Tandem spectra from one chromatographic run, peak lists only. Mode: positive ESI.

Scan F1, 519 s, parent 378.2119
97.0788 53
99.0521 71
101.1028 24
113.0695 39
115.1215 53
123.1482 28
139.0586 18
155.1747 17
157.0710 62
248.2198 37
343.1618 18
359.3331 30
360.2756 100
361.1999 72

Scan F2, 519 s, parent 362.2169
97.0819 12
99.0715 21
101.0930 10
111.0991 10
113.0500 15
115.0848 10
123.0991 10
136.1565 7
137.1417 12
157.1477 15
302.2081 7
327.3417 12
344.2292 29
345.1868 100

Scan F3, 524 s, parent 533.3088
403.2953 25
445.3607 24
459.3581 11
471.4755 8
473.3812 27
475.4098 15
489.3156 14
497.4196 13
498.2657 9
514.7983 28
515.4750 100
516.4661 23
521.8129 9
524.7300 38

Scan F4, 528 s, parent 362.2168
119.0856 100
120.0889 57
240.2688 17
241.2723 34
243.2881 6

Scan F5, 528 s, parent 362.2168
119.1111 69
120.0838 41
240.2772 46
241.3008 100
345.2378 7

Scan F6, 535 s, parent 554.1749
267.1317 16
309.2758 14
423.3881 19
424.3661 16
433.2754 15
439.2627 15
493.3465 22
494.3880 28
495.3551 17
496.3225 18
519.4802 38
535.4556 34
536.4926 74
537.4490 100

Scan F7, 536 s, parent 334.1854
97.1259 55
99.1070 27
101.1210 42
109.0414 40
111.1478 23
113.1493 46
115.0684 38
155.1116 23
157.1546 26
169.0854 31
171.1117 39
299.0874 37
316.2517 97
317.2016 100

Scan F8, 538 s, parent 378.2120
95.0927 18
99.0239 45
101.0681 29
111.1433 22
113.0701 34
115.0956 56
141.0901 37
157.1245 38
159.1696 27
248.2000 48
342.3058 18
359.4340 22
360.3687 100
361.2135 75

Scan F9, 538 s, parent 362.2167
99.0390 23
111.1348 9
113.0361 17
115.1547 6
119.1614 24
120.1458 14
123.1543 12
139.1572 6
157.1157 12
181.0946 8
241.2707 36
302.0063 6
327.1594 11
345.1971 100

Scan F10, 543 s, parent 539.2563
131.0515 5
159.0628 50
175.0199 17
231.1116 33
253.1158 17
409.2605 5
479.2085 5
481.3674 3
483.2513 100
521.4419 8
522.3185 3

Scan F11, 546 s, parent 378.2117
95.0630 21
99.1066 52
101.0692 42
111.0686 25
113.0758 37
115.1321 48
141.0955 38
157.1181 21
231.1769 18
248.1467 36
318.2225 20
342.3796 21
360.3595 100
361.2215 83

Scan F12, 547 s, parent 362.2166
99.0679 18
111.1322 5
113.1065 14
119.0791 12
123.1302 9
141.1748 5
157.0843 11
181.1831 5
302.2858 6
303.2533 7
327.2057 10
343.3555 7
344.3352 23
345.2573 100

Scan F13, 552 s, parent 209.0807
135.1171 3
149.0057 97
151.1337 5
167.0036 50
181.1873 3
182.1862 5
191.0607 100

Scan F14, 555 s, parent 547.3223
104.1068 61
105.1102 9
146.9817 6
487.2797 75
488.2832 100

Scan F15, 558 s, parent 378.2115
97.0631 36
99.0041 63
111.1518 23
113.1131 45
115.0934 30
123.1363 36
137.0109 17
141.1420 28
157.0756 45
248.1934 34
320.3207 18
343.1902 17
360.2761 100
361.2903 84

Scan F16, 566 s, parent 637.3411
165.0314 14
241.0628 7
297.1255 12
353.1883 100
525.2209 25
581.2827 100
637.3424 97

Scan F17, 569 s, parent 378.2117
99.0284 49
101.1331 30
113.0660 26
115.1076 33
123.1316 20
137.1105 12
141.1179 18
142.1673 17
156.9833 16
248.1234 37
318.2886 27
343.2434 15
360.3446 100
361.2428 67

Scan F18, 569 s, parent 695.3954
123.0416 5
353.1865 6
581.2798 15
637.3413 100
695.3970 49

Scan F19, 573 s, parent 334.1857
97.1005 25
99.0975 15
101.0904 27
113.1329 24
115.0143 35
123.0814 12
149.1952 13
157.1815 22
169.1670 29
171.1954 36
274.3241 14
299.3589 14
316.2559 100
317.2241 89

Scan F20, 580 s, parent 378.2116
95.1162 19
97.0620 31
101.1275 32
111.1256 54
113.0126 37
115.0565 59
123.0648 37
141.1123 24
157.1382 46
248.2162 33
320.1838 18
343.1971 19
360.2572 100
361.2565 70

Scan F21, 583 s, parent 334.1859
101.1374 31
115.1229 10
123.1308 10
149.1020 18
157.1773 28
169.1779 28
171.1490 24
204.1557 10
237.2715 8
274.2497 28
276.2466 11
288.3345 9
299.2950 14
317.2756 100

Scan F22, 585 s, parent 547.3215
237.2168 6
309.3413 25
311.2420 6
405.3641 6
417.3444 20
459.2696 12
487.2743 20
489.2599 10
503.2532 9
511.4196 9
512.3698 9
528.4703 9
529.4135 100
530.4446 47

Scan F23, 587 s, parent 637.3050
337.0249 22
363.1859 5
393.0981 72
413.0816 10
449.1394 5
469.1540 17
525.3107 25
581.3196 100

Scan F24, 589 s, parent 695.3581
393.2505 29
449.2758 32
451.3951 30
507.3893 28
565.4326 83
581.3332 30
595.4486 30
607.0015 47
621.5285 45
635.4091 79
637.4747 62
651.3314 31
676.9209 39
677.6180 100

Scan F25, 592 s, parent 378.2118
97.1015 47
99.0718 85
101.0976 30
113.0543 58
115.0877 47
123.1181 29
141.0818 38
142.0718 27
157.1646 37
248.2151 29
342.2995 18
359.2867 19
360.2966 100
361.2354 83

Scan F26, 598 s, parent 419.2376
97.0649 36
97.0805 35
97.1026 36
99.0442 71
109.1010 87
113.0593 42
123.0424 46
123.0800 100
123.1170 78
135.1179 41
277.1327 46
331.1847 39
359.1841 44
401.3078 73

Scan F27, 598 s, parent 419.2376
275.1278 8
291.1730 6
319.2740 7
331.2903 11
359.2806 20
361.3701 12
363.2299 24
373.3723 12
375.2761 13
383.4047 16
384.3301 8
400.4331 8
401.3388 100
402.2647 32

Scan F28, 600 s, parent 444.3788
99.0127 4
167.2023 5
309.2924 4
312.2361 5
313.1737 8
324.2614 4
367.2661 8
381.2305 6
384.2368 5
386.1990 6
409.3015 19
425.6784 4
426.4355 31
427.3037 100

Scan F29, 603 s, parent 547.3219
311.2175 8
343.2467 6
417.3595 23
447.4223 6
459.3703 12
485.4535 9
487.4125 17
489.3278 14
501.5576 8
511.3408 16
512.3335 10
528.7134 14
529.4545 100
530.3854 45

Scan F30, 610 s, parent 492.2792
109.1361 9
111.1048 11
113.0355 18
123.1412 14
156.9928 16
362.3606 47
425.3179 14
431.4989 9
432.3462 24
434.4207 10
457.2318 24
473.4529 44
474.4608 100
475.2452 54

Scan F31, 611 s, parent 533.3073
403.3121 27
445.3078 13
457.4363 13
459.3434 14
473.3293 71
474.2720 24
475.2913 22
487.4477 15
489.4232 16
497.3233 17
514.6954 25
515.4478 100
516.3446 38
524.8839 50

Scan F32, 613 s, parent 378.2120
99.0736 41
111.0474 23
115.1107 55
123.1245 58
137.1251 18
141.1630 43
142.0923 17
248.1380 57
318.3582 26
332.2841 14
343.2433 22
359.6809 43
360.3686 75
361.1839 100

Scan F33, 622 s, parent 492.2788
113.0952 12
123.1032 24
157.1017 19
210.1822 31
227.2709 13
362.2589 43
403.3759 23
432.3607 44
446.4609 15
456.4464 14
457.3597 30
473.4248 42
474.3728 100
475.2755 65

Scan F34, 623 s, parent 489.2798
359.1676 13
377.1959 11
401.2017 24
429.1407 19
431.2114 10
433.2688 7
443.4459 7
445.2698 23
446.2272 12
453.3267 7
454.3509 12
471.2955 100
472.2558 39
480.8400 29

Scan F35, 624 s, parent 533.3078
403.2929 23
445.4034 10
457.2743 11
459.2016 8
473.2686 27
475.3584 16
487.3009 10
489.4053 8
497.3480 8
498.3544 10
514.6965 26
515.3815 100
516.2381 29
524.8023 42

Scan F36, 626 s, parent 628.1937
206.9961 6
223.0357 38
355.0670 23
371.1220 100
389.1481 4
415.3370 4
439.3032 4
445.1191 39
497.4503 5
539.3411 5
593.1738 41
609.3658 6
610.5429 16
611.4065 31

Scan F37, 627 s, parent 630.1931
223.0408 40
225.1427 21
253.1785 12
355.0694 17
371.0879 48
372.1106 32
373.0882 73
446.0856 12
447.1162 41
499.2272 16
595.1304 100
611.5739 28
612.5349 58
613.3046 41

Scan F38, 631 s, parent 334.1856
97.0388 20
101.0513 30
109.1040 15
113.0639 26
115.1404 25
149.1164 13
157.0776 29
167.0501 16
169.1234 26
171.1140 27
204.1966 10
274.2978 21
316.2352 54
317.2572 100

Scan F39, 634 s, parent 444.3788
123.0707 5
313.2887 4
349.2939 4
367.3351 7
369.2943 6
381.2175 5
384.3834 8
385.3711 5
386.4212 4
399.2831 5
409.2276 21
426.3608 29
427.3583 100
436.3045 4

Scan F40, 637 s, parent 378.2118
97.0062 45
99.0600 55
101.1292 23
113.1219 49
115.1244 92
123.0871 31
155.0624 21
157.1294 18
231.2180 17
248.1552 39
343.3123 17
359.3287 21
360.2824 100
361.1907 92

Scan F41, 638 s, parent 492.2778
111.1285 11
113.1188 14
123.1493 21
141.1640 10
157.1354 21
362.3461 44
432.0768 34
434.2704 10
439.4027 10
445.4085 8
457.3109 23
473.4515 39
474.5240 100
475.3208 37

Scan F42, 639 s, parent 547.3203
311.2788 10
417.3181 30
443.3000 7
459.3077 10
473.4486 9
487.3183 20
489.3030 11
501.4912 13
511.5237 10
512.3373 14
528.6639 18
529.4377 100
530.3983 52
536.3269 8

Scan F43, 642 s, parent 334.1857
97.0743 32
109.1327 22
115.1548 15
123.1212 14
141.1489 13
149.1450 16
169.1423 15
171.1506 22
187.1166 14
274.2772 17
298.3373 14
299.2306 18
316.2556 64
317.2144 100

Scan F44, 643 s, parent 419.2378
95.0848 44
96.0748 38
99.0443 47
111.0808 53
121.1025 56
123.0416 48
123.0803 100
188.2416 53
308.3495 41
336.2214 44
359.1855 57
363.1498 61
401.2327 53
401.3034 73

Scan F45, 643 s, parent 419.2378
109.1053 5
123.0818 7
275.1527 5
345.2162 5
359.1376 18
361.2710 10
363.1710 26
373.2676 8
375.1548 8
377.3244 5
383.2284 17
384.3083 7
401.1931 100
402.2030 28

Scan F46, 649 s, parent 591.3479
329.2265 9
401.3298 9
461.4385 29
477.4819 9
503.4619 15
517.4642 11
529.5691 9
531.4320 20
533.3007 26
535.4019 12
545.5778 10
555.4385 10
573.4841 100
574.4599 73

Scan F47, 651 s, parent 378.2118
97.0571 47
99.1239 100
101.0780 34
111.1348 29
113.0476 42
115.1415 61
123.1328 28
141.1639 44
157.1754 35
248.2202 48
320.1908 21
359.3517 35
360.2775 96
361.2546 68

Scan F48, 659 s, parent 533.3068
255.1060 8
403.1512 22
433.3447 10
445.4404 13
457.2923 10
471.4735 14
473.2535 38
475.2761 21
497.2902 7
498.3117 7
514.4559 12
515.3977 100
516.3401 21
524.8568 34

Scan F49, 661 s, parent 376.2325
97.0450 14
99.0011 33
111.0503 10
113.0193 14
115.0204 9
123.0728 9
127.0973 8
157.0528 42
169.1539 7
299.0883 8
316.2856 7
341.2022 37
358.3029 31
359.1389 100

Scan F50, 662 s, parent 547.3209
237.2660 11
311.2484 7
415.2476 7
417.2353 21
459.3229 15
487.3668 18
489.3340 20
503.3748 11
511.3295 10
512.3065 13
528.6719 20
529.4072 100
530.4165 56
538.7471 8

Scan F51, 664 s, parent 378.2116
97.1235 50
99.1340 54
101.1375 32
109.1416 16
113.1338 24
115.0856 46
123.0977 34
141.0663 20
157.1780 43
248.0981 46
318.1539 24
359.3620 24
360.2557 100
361.1738 58

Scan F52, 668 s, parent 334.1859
97.0853 22
99.1086 13
101.1160 14
109.1148 14
113.0772 14
115.0566 17
149.1143 11
157.1708 14
169.1359 19
171.0699 14
274.1614 12
299.2299 21
316.2732 49
317.2179 100

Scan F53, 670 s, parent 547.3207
417.2598 25
459.2889 12
471.2725 10
473.3279 7
485.4969 9
487.3212 27
489.3492 14
501.5272 7
503.2132 13
511.4095 8
512.4047 10
529.3137 100
530.4079 46
538.9335 8

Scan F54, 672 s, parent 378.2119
97.0380 39
99.1098 63
111.0866 31
113.0829 35
115.1052 41
124.8934 15
141.1277 29
155.2008 21
157.0811 53
171.1846 17
248.2296 41
343.2493 20
360.3127 100
361.2826 72

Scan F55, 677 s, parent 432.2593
123.0160 6
275.0837 6
313.2608 14
319.3829 6
320.9967 6
373.2595 23
375.3537 7
377.2128 8
387.4000 7
388.7555 6
397.2783 13
398.2439 12
415.3137 100
416.2637 65

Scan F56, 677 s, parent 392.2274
99.0961 27
113.1457 64
115.1508 18
149.0540 86
150.1307 50
157.0800 19
167.0869 22
262.2155 31
279.1725 50
280.2046 78
357.2563 31
373.4593 18
374.2976 96
375.2055 100

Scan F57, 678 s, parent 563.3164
363.2923 8
433.2938 19
449.0541 11
459.4006 9
475.1031 38
501.4642 9
503.3268 22
505.4128 20
517.4877 11
518.9708 12
527.3708 17
544.4966 25
545.4194 100
546.4595 15

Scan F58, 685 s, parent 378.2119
95.1117 30
97.0981 58
99.0142 100
101.0573 35
111.0237 44
113.0928 40
115.0006 50
123.0687 49
157.1481 47
248.1298 49
342.3019 37
343.3058 37
360.2382 88
361.1925 80

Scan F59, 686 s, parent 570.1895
371.0644 12
372.1333 6
373.1697 20
439.2656 5
520.2153 7
521.1387 100
535.4110 5
551.3406 3
552.5513 14
553.4568 26

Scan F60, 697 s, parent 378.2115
99.0298 50
101.0831 34
111.0373 23
113.0898 39
115.1122 49
123.0492 27
137.1007 18
141.1415 24
157.1278 30
248.0952 47
318.2635 29
342.2687 19
360.2849 100
361.2428 78

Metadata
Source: Homo sapiens
Acquired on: LTQ Orbitrap Velos
Preparation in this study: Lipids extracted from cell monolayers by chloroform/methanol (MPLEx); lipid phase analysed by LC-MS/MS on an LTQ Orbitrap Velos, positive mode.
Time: 8 h
Method: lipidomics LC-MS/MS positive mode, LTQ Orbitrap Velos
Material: hepatocarcinoma cell line cells
Treatment: Ebola virus infection
Extract: chloroform/methanol lipid phase (MPLEx)
Project: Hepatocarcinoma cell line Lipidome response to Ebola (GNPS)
